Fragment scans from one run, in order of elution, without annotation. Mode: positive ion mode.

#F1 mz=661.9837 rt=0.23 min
```text
• 96.922 → 19
• 112.894 → 26
• 114.896 → 22
• 192.091 → 15
• 196.863 → 19
• 208.889 → 18
• 212.836 → 17
• 216.923 → 35
• 219.027 → 16
• 224.866 → 22
• 232.891 → 16
• 242.926 → 16
• 288.920 → 20
• 403.003 → 16
• 408.768 → 15
• 476.944 → 28
• 538.921 → 18
• 659.984 → 100
```

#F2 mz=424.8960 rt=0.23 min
```text
• 96.919 → 19
• 112.893 → 14
• 174.933 → 9
• 177.025 → 8
• 199.984 → 23
• 222.865 → 12
• 224.865 → 10
• 226.957 → 8
• 232.899 → 43
• 234.893 → 10
• 244.170 → 10
• 254.952 → 7
• 296.866 → 13
• 323.020 → 11
• 337.037 → 12
• 376.012 → 9
• 381.024 → 100
• 418.992 → 9
```

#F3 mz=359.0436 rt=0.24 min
```text
• 80.949 → 3
• 96.920 → 4
• 114.890 → 6
• 126.976 → 2
• 132.001 → 3
• 160.035 → 4
• 178.015 → 2
• 182.901 → 2
• 191.035 → 2
• 199.988 → 5
• 204.025 → 2
• 226.002 → 3
• 255.030 → 3
• 257.054 → 4
• 269.048 → 23
• 287.055 → 5
• 301.039 → 9
• 359.044 → 100
```

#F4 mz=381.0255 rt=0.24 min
```text
• 80.947 → 32
• 82.944 → 12
• 112.898 → 4
• 138.905 → 5
• 149.994 → 5
• 164.930 → 8
• 196.865 → 4
• 198.861 → 4
• 199.993 → 11
• 200.860 → 8
• 203.052 → 100
• 206.897 → 13
• 207.014 → 8
• 214.108 → 5
• 214.898 → 4
• 258.001 → 4
• 326.267 → 4
• 381.022 → 54
```

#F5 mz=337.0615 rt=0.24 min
```text
• 96.923 → 3
• 132.001 → 2
• 175.046 → 3
• 178.007 → 2
• 203.076 → 2
• 204.022 → 10
• 204.074 → 2
• 206.896 → 2
• 208.894 → 3
• 216.887 → 3
• 217.054 → 2
• 220.070 → 2
• 221.091 → 2
• 233.047 → 6
• 247.068 → 3
• 248.071 → 2
• 279.057 → 10
• 337.061 → 100
```

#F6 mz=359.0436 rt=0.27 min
```text
• 115.110 → 1
• 166.001 → 1
• 177.964 → 2
• 187.044 → 1
• 189.062 → 2
• 199.991 → 3
• 201.064 → 1
• 204.023 → 1
• 244.031 → 1
• 255.030 → 3
• 257.052 → 2
• 269.046 → 17
• 270.050 → 2
• 301.037 → 9
• 313.049 → 1
• 315.066 → 1
• 323.018 → 2
• 359.044 → 100
```

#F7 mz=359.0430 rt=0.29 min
```text
• 135.003 → 2
• 138.054 → 1
• 160.036 → 3
• 171.016 → 1
• 175.045 → 3
• 188.975 → 1
• 199.993 → 8
• 204.022 → 1
• 226.010 → 3
• 255.029 → 7
• 257.049 → 3
• 269.049 → 20
• 270.052 → 3
• 285.040 → 1
• 301.043 → 5
• 315.054 → 5
• 357.009 → 2
• 359.043 → 100
```

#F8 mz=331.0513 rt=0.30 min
```text
• 80.944 → 5
• 124.009 → 3
• 125.106 → 3
• 154.013 → 3
• 163.059 → 5
• 181.065 → 4
• 203.052 → 11
• 207.043 → 13
• 211.101 → 3
• 213.061 → 6
• 215.031 → 5
• 225.048 → 4
• 243.062 → 10
• 261.077 → 6
• 269.043 → 6
• 287.059 → 9
• 305.065 → 34
• 331.056 → 100
```

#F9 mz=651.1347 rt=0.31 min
```text
• 269.048 → 5
• 315.079 → 100
• 316.082 → 13
• 337.058 → 3
• 359.043 → 60
• 360.048 → 6
• 651.133 → 29
```

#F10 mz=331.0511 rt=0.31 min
```text
• 84.958 → 4
• 128.002 → 3
• 146.013 → 3
• 179.077 → 4
• 181.067 → 10
• 199.074 → 9
• 207.043 → 4
• 217.085 → 3
• 218.031 → 5
• 225.050 → 5
• 243.062 → 5
• 251.032 → 4
• 269.043 → 5
• 287.055 → 12
• 305.066 → 12
• 306.068 → 3
• 314.086 → 4
• 331.053 → 100
```

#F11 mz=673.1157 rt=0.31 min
```text
• 175.046 → 2
• 188.971 → 3
• 233.925 → 2
• 248.069 → 2
• 315.079 → 68
• 316.085 → 11
• 323.022 → 3
• 331.047 → 6
• 337.061 → 51
• 359.038 → 7
• 378.011 → 3
• 381.023 → 53
• 382.016 → 3
• 454.947 → 6
• 498.908 → 2
• 501.979 → 3
• 518.977 → 2
• 673.116 → 100
```

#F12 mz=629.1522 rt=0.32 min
```text
• 315.079 → 11
• 337.061 → 100
• 338.064 → 10
• 629.153 → 9
```

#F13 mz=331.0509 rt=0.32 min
```text
• 86.972 → 3
• 128.001 → 4
• 156.997 → 3
• 181.082 → 3
• 183.049 → 3
• 190.039 → 3
• 197.032 → 4
• 199.036 → 4
• 225.056 → 13
• 234.027 → 3
• 243.066 → 13
• 260.884 → 3
• 269.043 → 6
• 286.032 → 3
• 287.053 → 17
• 305.002 → 3
• 305.062 → 12
• 331.049 → 100
```

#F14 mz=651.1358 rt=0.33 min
```text
• 255.033 → 2
• 269.042 → 2
• 315.080 → 100
• 316.082 → 12
• 337.054 → 4
• 359.044 → 57
• 361.043 → 4
• 403.001 → 2
• 651.131 → 31
```

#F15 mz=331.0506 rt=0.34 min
```text
• 148.003 → 3
• 150.056 → 3
• 212.074 → 3
• 214.010 → 4
• 215.064 → 3
• 225.053 → 3
• 243.066 → 5
• 257.029 → 3
• 259.014 → 3
• 261.075 → 7
• 263.050 → 5
• 269.040 → 7
• 279.012 → 3
• 287.056 → 10
• 305.005 → 3
• 305.064 → 13
• 315.020 → 3
• 331.052 → 100
```

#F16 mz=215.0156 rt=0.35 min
```text
• 86.095 → 78
• 170.037 → 100
• 189.084 → 39
• 193.992 → 78
• 211.009 → 80
```

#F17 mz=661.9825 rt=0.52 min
```text
• 147.110 → 9
• 199.088 → 13
• 315.074 → 23
• 316.053 → 11
• 361.027 → 11
• 375.010 → 14
• 478.958 → 16
• 487.030 → 9
• 489.940 → 11
• 510.588 → 6
• 521.887 → 6
• 547.955 → 6
• 548.905 → 10
• 616.974 → 10
• 622.037 → 8
• 647.079 → 8
• 659.986 → 100
```

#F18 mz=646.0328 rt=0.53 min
```text
• 315.079 → 5
• 320.784 → 5
• 353.025 → 15
• 355.906 → 2
• 371.043 → 3
• 376.825 → 3
• 439.988 → 3
• 450.983 → 4
• 484.984 → 5
• 535.007 → 3
• 582.899 → 3
• 643.935 → 6
• 644.012 → 100
• 644.072 → 2
• 644.228 → 2
```

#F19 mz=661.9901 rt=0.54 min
```text
• 135.005 → 7
• 315.086 → 8
• 368.996 → 6
• 375.007 → 9
• 396.974 → 7
• 452.999 → 6
• 478.998 → 6
• 486.885 → 6
• 509.033 → 6
• 542.620 → 6
• 542.844 → 5
• 545.013 → 5
• 576.935 → 6
• 580.860 → 21
• 621.961 → 5
• 622.031 → 14
• 659.983 → 100
• 660.042 → 10
```

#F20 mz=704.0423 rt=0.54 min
```text
• 80.948 → 7
• 293.095 → 6
• 315.082 → 8
• 359.044 → 6
• 412.961 → 7
• 437.829 → 7
• 440.837 → 7
• 505.410 → 13
• 512.698 → 7
• 524.756 → 10
• 545.866 → 10
• 643.912 → 6
• 644.018 → 100
• 644.959 → 10
• 645.021 → 19
• 660.521 → 6
• 665.812 → 8
• 666.812 → 8
```

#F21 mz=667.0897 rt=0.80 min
```text
• 311.010 → 9
• 315.072 → 7
• 373.992 → 6
• 374.996 → 7
• 405.002 → 6
• 409.010 → 10
• 418.831 → 7
• 426.924 → 7
• 427.813 → 7
• 430.971 → 13
• 473.195 → 7
• 517.070 → 11
• 518.906 → 6
• 524.482 → 7
• 622.030 → 100
• 650.913 → 5
```

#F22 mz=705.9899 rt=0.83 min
```text
• 86.060 → 5
• 430.969 → 3
• 530.758 → 3
• 548.914 → 2
• 638.956 → 2
• 643.761 → 4
• 643.802 → 4
• 644.012 → 100
• 644.931 → 3
• 645.005 → 26
• 646.016 → 4
• 647.018 → 2
• 705.981 → 23
```

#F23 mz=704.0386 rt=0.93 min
```text
• 153.049 → 2
• 281.910 → 2
• 311.949 → 2
• 374.863 → 3
• 504.920 → 3
• 540.806 → 3
• 576.923 → 2
• 641.897 → 2
• 643.884 → 2
• 644.010 → 100
• 644.601 → 4
• 645.010 → 17
• 647.013 → 2
• 685.966 → 2
• 690.002 → 4
```

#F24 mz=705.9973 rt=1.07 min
```text
• 84.080 → 6
• 453.804 → 3
• 502.834 → 2
• 544.891 → 3
• 552.930 → 2
• 554.811 → 3
• 582.048 → 2
• 586.856 → 2
• 602.023 → 12
• 612.825 → 3
• 643.900 → 5
• 644.008 → 100
• 645.010 → 12
• 646.997 → 3
```

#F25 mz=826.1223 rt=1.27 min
```text
• 90.975 → 6
• 188.066 → 4
• 205.100 → 17
• 206.097 → 6
• 207.061 → 5
• 400.159 → 4
• 402.974 → 5
• 429.858 → 6
• 435.053 → 5
• 461.540 → 6
• 465.415 → 4
• 486.983 → 5
• 540.009 → 5
• 622.029 → 100
• 623.038 → 17
• 624.030 → 6
• 649.829 → 6
• 721.953 → 4
```

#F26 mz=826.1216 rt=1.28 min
```text
• 140.114 → 4
• 188.069 → 11
• 189.076 → 8
• 205.097 → 34
• 206.101 → 5
• 249.055 → 5
• 250.069 → 6
• 331.952 → 4
• 370.975 → 4
• 540.007 → 6
• 621.965 → 6
• 622.030 → 100
• 623.051 → 9
• 640.283 → 6
• 644.017 → 6
• 644.058 → 6
• 644.766 → 4
• 757.903 → 5
```

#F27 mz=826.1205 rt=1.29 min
```text
• 146.056 → 3
• 146.998 → 4
• 165.941 → 3
• 188.070 → 23
• 189.079 → 5
• 205.097 → 33
• 228.081 → 7
• 249.053 → 3
• 376.919 → 3
• 435.977 → 3
• 457.974 → 4
• 479.786 → 3
• 508.071 → 4
• 540.009 → 9
• 622.030 → 100
• 623.028 → 15
• 644.003 → 4
• 705.996 → 3
```

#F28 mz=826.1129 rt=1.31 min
```text
• 147.001 → 4
• 188.069 → 21
• 189.075 → 3
• 205.097 → 38
• 227.081 → 3
• 249.059 → 3
• 394.966 → 3
• 438.914 → 5
• 540.016 → 5
• 558.012 → 4
• 622.030 → 100
• 623.019 → 7
• 623.050 → 7
• 624.035 → 4
• 644.027 → 3
• 652.077 → 3
• 740.699 → 3
• 745.965 → 5
```

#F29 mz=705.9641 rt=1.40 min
```text
• 175.032 → 3
• 228.079 → 3
• 509.916 → 4
• 535.099 → 3
• 546.940 → 2
• 554.021 → 2
• 571.079 → 3
• 581.038 → 2
• 602.015 → 3
• 626.000 → 3
• 643.921 → 4
• 644.009 → 100
• 644.999 → 12
• 646.016 → 11
• 657.036 → 2
• 658.884 → 2
• 668.999 → 2
```

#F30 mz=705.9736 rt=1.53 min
```text
• 84.072 → 3
• 362.931 → 3
• 433.856 → 3
• 460.860 → 2
• 486.849 → 4
• 565.839 → 3
• 602.015 → 3
• 636.906 → 3
• 644.013 → 100
• 645.018 → 12
• 646.019 → 2
• 646.705 → 2
• 647.035 → 3
• 658.967 → 3
• 677.964 → 3
• 694.823 → 4
• 703.967 → 3
• 705.983 → 16
```

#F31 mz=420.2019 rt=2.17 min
```text
• 102.027 → 6
• 199.977 → 5
• 201.126 → 7
• 244.171 → 13
• 245.190 → 4
• 309.089 → 4
• 328.149 → 5
• 344.412 → 3
• 357.197 → 4
• 420.205 → 100
```

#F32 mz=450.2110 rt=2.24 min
```text
• 109.025 → 6
• 133.066 → 6
• 140.914 → 4
• 201.122 → 9
• 242.157 → 5
• 244.871 → 4
• 250.946 → 4
• 269.033 → 6
• 274.179 → 25
• 275.179 → 16
• 292.933 → 7
• 312.963 → 11
• 315.979 → 5
• 370.066 → 9
• 376.968 → 5
• 396.883 → 11
• 412.741 → 8
• 450.216 → 100
```

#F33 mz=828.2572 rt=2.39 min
```text
• 126.092 → 9
• 183.150 → 10
• 185.111 → 10
• 209.080 → 15
• 209.125 → 10
• 314.169 → 9
• 344.114 → 9
• 379.163 → 9
• 402.903 → 10
• 415.164 → 10
• 724.684 → 13
• 785.398 → 10
• 789.037 → 11
• 815.821 → 11
• 819.439 → 9
• 825.233 → 9
• 826.675 → 9
• 828.259 → 100
```

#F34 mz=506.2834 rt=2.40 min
```text
• 129.103 → 7
• 130.067 → 8
• 130.105 → 24
• 216.100 → 9
• 226.148 → 9
• 231.087 → 7
• 249.094 → 9
• 329.212 → 10
• 398.228 → 7
• 401.290 → 7
• 424.235 → 9
• 459.246 → 21
• 481.309 → 10
• 484.263 → 7
• 488.314 → 7
• 488.356 → 7
• 489.323 → 9
• 506.280 → 100
```

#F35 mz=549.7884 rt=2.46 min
```text
• 110.070 → 12
• 116.077 → 6
• 159.079 → 5
• 165.073 → 4
• 288.195 → 4
• 293.006 → 6
• 296.150 → 15
• 324.140 → 4
• 356.179 → 5
• 369.138 → 4
• 382.940 → 4
• 388.031 → 4
• 394.726 → 4
• 467.235 → 4
• 467.650 → 4
• 472.747 → 4
• 505.147 → 4
• 549.789 → 100
```

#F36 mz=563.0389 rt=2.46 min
```text
• 125.007 → 9
• 156.008 → 8
• 183.020 → 6
• 290.011 → 7
• 292.970 → 6
• 293.014 → 100
• 294.018 → 5
• 294.998 → 5
• 308.149 → 5
• 308.965 → 7
• 313.036 → 8
• 352.069 → 6
• 363.155 → 6
• 374.986 → 6
• 418.910 → 5
• 458.825 → 5
• 487.516 → 8
• 531.921 → 7
```

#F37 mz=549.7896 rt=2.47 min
```text
• 110.070 → 11
• 152.887 → 12
• 225.107 → 12
• 226.083 → 10
• 227.177 → 14
• 250.939 → 12
• 357.223 → 11
• 402.346 → 13
• 411.983 → 11
• 413.139 → 11
• 437.216 → 11
• 446.915 → 10
• 454.265 → 10
• 455.244 → 11
• 455.508 → 10
• 520.250 → 18
• 537.795 → 17
• 549.787 → 100
```

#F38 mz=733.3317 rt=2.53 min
```text
• 102.055 → 9
• 123.045 → 8
• 181.809 → 10
• 182.083 → 14
• 203.065 → 12
• 239.105 → 10
• 240.135 → 8
• 398.896 → 8
• 446.254 → 8
• 523.821 → 10
• 573.706 → 8
• 574.296 → 12
• 640.278 → 8
• 645.331 → 24
• 646.321 → 9
• 691.243 → 8
• 691.693 → 10
• 733.329 → 100
```

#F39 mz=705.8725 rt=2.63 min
```text
• 228.138 → 13
• 292.114 → 7
• 352.104 → 6
• 356.199 → 10
• 416.198 → 7
• 421.193 → 7
• 491.278 → 6
• 516.744 → 7
• 529.223 → 5
• 568.330 → 6
• 569.102 → 7
• 598.870 → 5
• 608.654 → 7
• 619.228 → 7
• 643.938 → 12
• 644.009 → 100
• 645.016 → 31
• 645.365 → 7
```

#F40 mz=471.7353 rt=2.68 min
```text
• 86.096 → 100
• 87.098 → 17
• 132.100 → 46
• 137.002 → 21
• 159.092 → 24
• 193.116 → 18
• 215.109 → 20
• 249.984 → 23
• 281.810 → 16
• 314.926 → 15
• 350.138 → 25
• 356.983 → 17
• 360.987 → 23
• 376.122 → 16
• 392.036 → 22
• 421.117 → 24
• 454.346 → 16
• 454.732 → 17
```

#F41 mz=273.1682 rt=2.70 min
```text
• 157.015 → 10
• 239.034 → 6
• 239.089 → 6
• 248.997 → 8
• 254.199 → 6
• 273.169 → 100
```

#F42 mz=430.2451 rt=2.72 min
```text
• 123.115 → 8
• 208.897 → 13
• 216.121 → 67
• 216.180 → 11
• 236.125 → 10
• 242.139 → 19
• 300.930 → 8
• 301.063 → 10
• 310.109 → 10
• 312.035 → 16
• 326.968 → 13
• 348.034 → 9
• 373.970 → 10
• 388.885 → 10
• 402.818 → 11
• 404.994 → 9
• 414.166 → 10
• 430.249 → 100
```

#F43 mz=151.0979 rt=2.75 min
```text
• 121.089 → 16
• 136.076 → 31
• 136.122 → 7
• 151.099 → 100
```

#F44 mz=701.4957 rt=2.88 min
```text
• 84.079 → 9
• 99.048 → 5
• 208.971 → 5
• 325.052 → 6
• 326.854 → 6
• 358.673 → 7
• 463.001 → 5
• 467.918 → 5
• 484.838 → 6
• 520.736 → 7
• 566.910 → 7
• 624.686 → 8
• 640.953 → 9
• 642.848 → 7
• 644.012 → 100
• 645.006 → 14
• 673.855 → 5
• 701.500 → 46
```

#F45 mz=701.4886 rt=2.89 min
```text
• 143.051 → 4
• 321.937 → 4
• 337.102 → 4
• 414.908 → 4
• 489.044 → 3
• 526.724 → 3
• 543.187 → 4
• 604.676 → 4
• 607.909 → 6
• 608.093 → 4
• 632.853 → 4
• 639.184 → 4
• 644.011 → 100
• 645.021 → 17
• 646.014 → 3
• 657.849 → 5
• 691.717 → 4
• 701.494 → 19
```

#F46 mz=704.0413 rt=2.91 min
```text
• 80.949 → 12
• 157.095 → 5
• 285.057 → 6
• 401.375 → 4
• 404.022 → 5
• 413.057 → 4
• 446.738 → 3
• 503.697 → 4
• 544.925 → 5
• 554.171 → 5
• 558.508 → 4
• 580.778 → 6
• 593.001 → 4
• 642.957 → 4
• 644.013 → 100
• 645.016 → 32
• 646.020 → 11
• 649.045 → 4
```

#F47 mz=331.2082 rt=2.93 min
```text
• 109.099 → 8
• 149.078 → 9
• 161.130 → 9
• 174.093 → 4
• 182.060 → 4
• 193.050 → 7
• 213.061 → 6
• 242.051 → 9
• 249.160 → 4
• 256.108 → 5
• 281.140 → 9
• 283.103 → 9
• 297.144 → 6
• 301.139 → 7
• 313.230 → 4
• 329.115 → 42
• 329.205 → 9
• 331.210 → 100
```

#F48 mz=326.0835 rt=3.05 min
```text
• 177.096 → 9
• 209.067 → 13
• 227.119 → 5
• 227.984 → 4
• 265.048 → 8
• 281.130 → 8
• 285.269 → 15
• 291.120 → 15
• 326.084 → 100
```

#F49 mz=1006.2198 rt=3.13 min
```text
• 129.103 → 8
• 159.093 → 6
• 263.151 → 10
• 298.988 → 9
• 381.109 → 7
• 405.130 → 7
• 566.188 → 7
• 598.081 → 9
• 636.322 → 6
• 644.012 → 100
• 645.013 → 8
• 698.712 → 7
• 868.747 → 6
• 895.475 → 7
• 904.696 → 8
• 907.753 → 6
• 919.015 → 7
• 1003.753 → 9
```

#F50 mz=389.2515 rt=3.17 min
```text
• 163.062 → 5
• 187.146 → 6
• 207.979 → 7
• 213.089 → 8
• 232.944 → 5
• 236.830 → 7
• 242.068 → 7
• 243.047 → 4
• 253.983 → 7
• 302.128 → 6
• 322.082 → 10
• 331.077 → 7
• 345.042 → 4
• 346.065 → 8
• 373.137 → 7
• 387.202 → 4
• 389.249 → 100
```

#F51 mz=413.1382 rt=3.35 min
```text
• 142.938 → 100
• 143.939 → 7
• 144.939 → 12
• 147.115 → 5
• 158.084 → 8
• 160.952 → 7
• 209.121 → 9
• 239.169 → 10
• 264.912 → 5
• 272.989 → 6
• 339.265 → 7
• 342.234 → 6
• 345.260 → 8
• 353.129 → 15
• 391.147 → 9
• 411.200 → 8
• 411.235 → 6
• 413.139 → 6
```

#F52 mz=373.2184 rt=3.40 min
```text
• 96.957 → 9
• 151.112 → 7
• 166.944 → 9
• 229.924 → 5
• 231.171 → 10
• 267.207 → 8
• 288.929 → 10
• 288.983 → 14
• 314.215 → 11
• 320.693 → 13
• 321.242 → 8
• 329.980 → 11
• 348.963 → 7
• 352.992 → 5
• 355.260 → 11
• 357.728 → 7
• 373.221 → 100
```

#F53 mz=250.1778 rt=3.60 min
```text
• 125.089 → 4
• 156.992 → 4
• 250.176 → 100
```

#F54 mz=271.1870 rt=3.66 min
```text
• 117.067 → 8
• 160.119 → 13
• 174.021 → 4
• 195.137 → 7
• 202.069 → 9
• 207.176 → 7
• 232.922 → 6
• 242.043 → 8
• 271.188 → 100
```

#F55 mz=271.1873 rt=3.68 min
```text
• 106.084 → 39
• 135.117 → 24
• 240.231 → 22
• 256.267 → 100
```

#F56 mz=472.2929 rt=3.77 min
```text
• 122.059 → 100
• 134.961 → 41
• 142.937 → 36
• 162.080 → 82
• 267.794 → 55
• 295.216 → 50
• 355.247 → 43
• 391.155 → 75
• 411.842 → 39
• 417.307 → 66
• 418.161 → 48
• 435.258 → 48
• 467.261 → 41
```

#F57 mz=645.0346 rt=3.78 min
```text
• 273.153 → 61
• 278.878 → 76
• 301.126 → 100
• 377.264 → 66
• 399.146 → 63
• 406.328 → 68
• 447.246 → 85
• 480.851 → 66
• 493.457 → 71
• 506.910 → 78
• 520.878 → 63
• 523.914 → 66
• 525.107 → 90
• 585.158 → 98
• 606.244 → 61
• 606.620 → 68
• 607.246 → 71
• 609.006 → 78
```

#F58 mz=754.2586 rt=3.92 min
```text
• 221.109 → 9
• 286.129 → 18
• 299.137 → 100
• 300.140 → 12
• 406.096 → 8
• 432.798 → 9
• 450.120 → 48
• 456.125 → 10
• 457.137 → 10
• 468.128 → 9
• 469.119 → 8
• 584.262 → 92
• 585.271 → 37
• 586.265 → 16
• 649.782 → 8
• 712.979 → 9
• 737.259 → 12
• 738.246 → 11
```

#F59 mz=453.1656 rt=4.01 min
```text
• 80.945 → 7
• 143.067 → 6
• 194.088 → 7
• 244.046 → 7
• 265.143 → 9
• 321.968 → 8
• 334.899 → 15
• 340.102 → 10
• 394.155 → 5
• 453.168 → 100
```

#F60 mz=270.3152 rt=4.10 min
```text
• 83.020 → 7
• 184.953 → 7
• 208.972 → 5
• 210.906 → 9
• 214.048 → 5
• 215.176 → 9
• 224.936 → 7
• 229.211 → 11
• 270.318 → 100
```

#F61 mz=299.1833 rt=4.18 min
```text
• 212.972 → 6
• 233.871 → 7
• 235.185 → 6
• 241.154 → 9
• 253.177 → 15
• 299.183 → 100
```

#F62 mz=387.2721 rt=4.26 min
```text
• 80.946 → 18
• 125.139 → 6
• 155.060 → 10
• 232.020 → 12
• 254.864 → 8
• 255.208 → 8
• 316.021 → 11
• 343.154 → 6
• 367.172 → 10
• 370.269 → 13
• 384.947 → 7
• 385.135 → 21
• 387.274 → 100
```

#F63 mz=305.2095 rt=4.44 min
```text
• 194.899 → 5
• 226.935 → 7
• 230.819 → 5
• 257.110 → 9
• 262.878 → 6
• 289.217 → 5
• 305.207 → 100
```

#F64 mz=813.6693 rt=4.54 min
```text
• 184.074 → 100
• 185.073 → 10
• 220.968 → 10
• 321.251 → 8
• 385.194 → 11
• 393.268 → 9
• 611.330 → 10
• 622.775 → 8
• 626.756 → 8
• 628.966 → 9
• 755.553 → 10
• 776.989 → 10
• 793.087 → 20
• 793.647 → 10
• 798.882 → 8
• 809.613 → 9
• 809.645 → 14
• 813.669 → 17
```

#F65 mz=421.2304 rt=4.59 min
```text
• 97.099 → 9
• 107.965 → 11
• 246.951 → 8
• 277.204 → 11
• 283.132 → 8
• 307.232 → 9
• 321.144 → 11
• 335.189 → 8
• 344.163 → 8
• 356.226 → 9
• 358.900 → 8
• 359.202 → 10
• 365.300 → 8
• 371.101 → 10
• 377.214 → 8
• 406.979 → 9
• 419.183 → 21
• 421.236 → 100
```

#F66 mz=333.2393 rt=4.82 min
```text
• 129.053 → 15
• 209.157 → 9
• 218.867 → 19
• 246.908 → 15
• 257.153 → 13
• 301.968 → 16
• 314.094 → 7
• 331.223 → 9
• 331.272 → 14
• 333.238 → 100
```

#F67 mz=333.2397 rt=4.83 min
```text
• 181.923 → 5
• 189.049 → 6
• 198.856 → 6
• 215.004 → 4
• 311.134 → 9
• 317.285 → 4
• 320.067 → 6
• 333.241 → 100
```

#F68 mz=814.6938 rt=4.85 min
```text
• 96.921 → 4
• 112.055 → 4
• 135.001 → 4
• 184.072 → 100
• 185.074 → 4
• 271.871 → 4
• 275.121 → 4
• 343.223 → 4
• 356.832 → 4
• 465.244 → 5
• 479.266 → 4
• 499.168 → 4
• 502.683 → 4
• 520.097 → 4
• 583.866 → 5
• 722.053 → 5
• 811.659 → 4
• 814.701 → 12
```

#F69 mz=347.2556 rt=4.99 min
```text
• 123.040 → 7
• 174.952 → 4
• 177.124 → 3
• 182.894 → 6
• 271.196 → 6
• 302.002 → 5
• 345.157 → 6
• 345.245 → 12
• 347.255 → 100
```

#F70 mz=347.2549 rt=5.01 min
```text
• 114.936 → 6
• 133.929 → 10
• 135.118 → 7
• 155.936 → 7
• 159.113 → 13
• 182.968 → 8
• 201.162 → 9
• 205.017 → 9
• 229.996 → 10
• 235.113 → 10
• 305.240 → 9
• 312.881 → 7
• 345.193 → 11
• 347.258 → 100
```

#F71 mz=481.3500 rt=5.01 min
```text
• 185.133 → 6
• 227.008 → 9
• 248.118 → 11
• 279.230 → 6
• 287.093 → 8
• 317.246 → 7
• 319.222 → 6
• 322.198 → 8
• 322.227 → 8
• 339.241 → 6
• 377.331 → 11
• 398.993 → 9
• 405.010 → 12
• 440.956 → 7
• 469.380 → 8
• 479.312 → 12
• 479.360 → 14
• 481.354 → 100
```

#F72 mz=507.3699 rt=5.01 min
```text
• 181.148 → 10
• 184.074 → 10
• 193.097 → 9
• 223.136 → 11
• 247.199 → 10
• 279.228 → 12
• 335.009 → 11
• 339.247 → 23
• 340.247 → 10
• 379.277 → 9
• 392.862 → 9
• 409.339 → 10
• 447.315 → 11
• 468.150 → 9
• 503.711 → 9
• 505.355 → 19
• 505.416 → 9
• 507.368 → 100
```

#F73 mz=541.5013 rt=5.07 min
```text
• 169.121 → 11
• 196.015 → 8
• 233.178 → 8
• 256.267 → 8
• 314.767 → 14
• 336.072 → 11
• 395.433 → 13
• 406.878 → 11
• 419.134 → 10
• 420.317 → 10
• 449.825 → 12
• 450.157 → 10
• 455.239 → 10
• 458.012 → 10
• 523.495 → 21
• 525.486 → 10
• 527.604 → 10
• 541.502 → 100
```

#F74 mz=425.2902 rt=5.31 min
```text
• 115.072 → 7
• 179.140 → 11
• 183.007 → 6
• 191.105 → 17
• 236.102 → 5
• 286.815 → 9
• 289.248 → 7
• 317.961 → 7
• 320.318 → 7
• 337.203 → 9
• 347.334 → 8
• 349.271 → 8
• 362.864 → 9
• 363.321 → 7
• 385.178 → 6
• 387.323 → 17
• 423.345 → 9
• 425.293 → 100
```

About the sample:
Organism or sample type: Homo sapiens
Mass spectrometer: maXis
Dataset: DrugMetabolism
Tags: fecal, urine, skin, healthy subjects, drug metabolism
